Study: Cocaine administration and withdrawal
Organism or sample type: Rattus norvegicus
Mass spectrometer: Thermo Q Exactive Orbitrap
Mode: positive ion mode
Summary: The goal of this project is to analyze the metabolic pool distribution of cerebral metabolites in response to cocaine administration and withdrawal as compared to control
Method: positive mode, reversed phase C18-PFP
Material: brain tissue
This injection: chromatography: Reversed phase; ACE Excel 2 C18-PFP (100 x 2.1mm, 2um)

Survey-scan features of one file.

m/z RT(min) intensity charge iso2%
728.5 2.89 5.7e4 - -
809.2 2.89 5.2e4 - -
590.7 2.89 4.4e4 - -
630.6 2.89 4.4e4 - -
813.7 2.89 4.3e4 - -
760.4 2.90 8.8e4 - -
646.2 2.90 8.6e4 1 -
201.1 2.90 8.5e4 - -
546.9 2.90 8.1e4 - -
314.3 2.90 6.6e4 - -
689.9 2.90 4.9e4 - -
515.4 2.90 4.0e4 - -
602.1 2.90 3.9e4 - -
281.3 2.90 3.9e4 - -
718.0 2.90 3.7e4 - -
730.9 2.90 3.7e4 - -
872.1 2.90 3.5e4 - -
922.5 2.90 3.4e4 - -
657.9 2.90 1.2e5 - -
788.8 2.90 9.4e4 - -
983.6 2.90 6.0e4 - -
898.4 2.90 4.5e4 - -
559.8 2.90 4.1e4 - -
597.6 2.90 4.0e4 - -
235.4 2.90 3.7e4 - -
117.3 2.90 3.5e4 - -
537.5 2.90 3.5e4 - -
529.3 2.91 1.1e5 - -
500.6 2.91 7.6e4 - -
608.1 2.91 6.7e4 - -
680.2 2.91 6.6e4 - -
755.8 2.91 6.0e4 - -
833.3 2.91 5.7e4 - -
605.7 2.91 5.7e4 - -
695.0 2.91 5.2e4 1 -
661.7 2.91 4.8e4 - -
457.3 2.91 4.4e4 - -
678.5 2.91 3.5e4 - -
468.6 2.92 1.5e5 1 -
617.4 2.92 9.4e4 1 -
687.8 2.92 7.2e4 - -
678.0 2.92 7.2e4 - -
528.9 2.92 7.1e4 - -
597.1 2.92 5.7e4 - -
854.0 2.92 5.6e4 - -
519.5 2.92 4.4e4 - -
691.1 2.92 4.3e4 - -
757.2 2.92 4.1e4 - -
692.4 2.92 4.1e4 - -
762.7 2.92 3.6e4 - -
551.1 2.92 3.6e4 - -
564.8 2.92 3.6e4 - -
831.6 2.92 1.2e5 - -
810.0 2.92 1.1e5 - -
821.4 2.92 1.0e5 - -
823.8 2.92 9.8e4 - -
833.6 2.92 6.5e4 - -
808.0 2.92 6.4e4 - -
681.3 2.92 5.4e4 - -
698.3 2.92 4.3e4 - -
844.0 2.92 3.9e4 - -
704.0 2.92 3.7e4 - -
804.1 2.92 3.5e4 - -
624.7 2.93 1.3e5 - -
567.2 2.93 1.2e5 - -
665.7 2.93 1.0e5 - -
667.6 2.93 8.3e4 - -
679.7 2.93 7.3e4 - -
894.9 2.93 7.3e4 - -
834.3 2.93 5.9e4 - -
612.9 2.93 5.1e4 - -
662.6 2.93 5.0e4 - -
547.8 2.93 4.6e4 - -
985.3 2.93 4.5e4 - -
644.8 2.93 4.5e4 - -
992.6 2.93 3.8e4 - -
910.7 2.93 3.6e4 - -
708.7 2.93 3.5e4 - -
372.2 2.93 3.4e4 - -
824.3 2.94 1.3e5 1 -
617.0 2.94 1.1e5 - -
727.4 2.94 1.0e5 - -
656.4 2.94 9.2e4 - -
682.3 2.94 8.6e4 - -
891.8 2.94 7.5e4 - -
453.9 2.94 6.4e4 - -
997.6 2.94 6.2e4 1 -
828.0 2.94 5.8e4 - -
954.5 2.94 4.9e4 - -
871.2 2.94 4.9e4 - -
864.0 2.94 4.8e4 - -
593.3 2.94 4.2e4 - -
844.6 2.94 4.0e4 - -
955.9 2.94 3.7e4 - -
989.7 2.94 3.6e4 - -
967.1 2.94 3.6e4 - -
820.3 2.94 1.3e5 - -
903.2 2.94 9.1e4 - -
892.3 2.94 8.6e4 - -
859.0 2.94 6.5e4 - -
